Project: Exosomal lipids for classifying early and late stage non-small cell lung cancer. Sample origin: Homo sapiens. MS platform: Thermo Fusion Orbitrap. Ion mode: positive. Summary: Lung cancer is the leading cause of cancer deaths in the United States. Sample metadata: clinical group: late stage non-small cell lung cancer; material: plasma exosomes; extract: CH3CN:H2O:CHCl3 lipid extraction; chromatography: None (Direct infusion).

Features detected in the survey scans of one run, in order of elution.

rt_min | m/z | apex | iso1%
6.84 | 291.136 | 6.3e4 | -
6.84 | 752.749 | 6.3e4 | -
6.84 | 220.182 | 6.0e4 | -
6.84 | 430.265 | 5.9e4 | -
6.84 | 1218.251 | 5.5e4 | -
6.84 | 594.509 | 5.5e4 | -
6.84 | 367.336 | 5.2e4 | -
7.21 | 215.073 | 1.9e3 | -
7.31 | 216.081 | 6.6e2 | -
7.31 | 193.101 | 4.2e2 | -
7.40 | 200.062 | 1.3e3 | -
7.40 | 201.082 | 2.3e2 | -
7.50 | 202.073 | 9.1e2 | -
7.50 | 219.080 | 5.6e2 | -
7.50 | 216.076 | 4.0e2 | -
7.50 | 202.085 | 3.0e2 | -
7.60 | 205.097 | 1.5e3 | -
7.60 | 202.081 | 1.3e3 | -
7.60 | 214.065 | 9.8e2 | -
7.60 | 190.065 | 9.1e2 | -
7.60 | 202.073 | 8.9e2 | -
7.60 | 206.109 | 6.6e2 | -
7.60 | 202.083 | 4.8e2 | -
7.60 | 206.105 | 4.2e2 | -
7.60 | 201.077 | 3.0e2 | -
7.60 | 202.068 | 2.6e2 | -
7.70 | 192.093 | 9.5e2 | -
7.70 | 201.645 | 3.0e2 | -
8.08 | 554.463 | 6.4e4 | -
8.17 | 284.295 | 5.1e4 | -
8.17 | 652.500 | 4.7e4 | -
8.17 | 696.526 | 4.6e4 | -
8.26 | 608.473 | 5.6e4 | -
8.35 | 301.205 | 6.0e4 | -
8.35 | 302.269 | 5.9e4 | -
8.35 | 531.468 | 5.6e4 | -
8.35 | 423.275 | 5.5e4 | -
8.35 | 648.380 | 5.2e4 | -
8.35 | 696.687 | 5.1e4 | -
8.35 | 304.300 | 4.9e4 | -
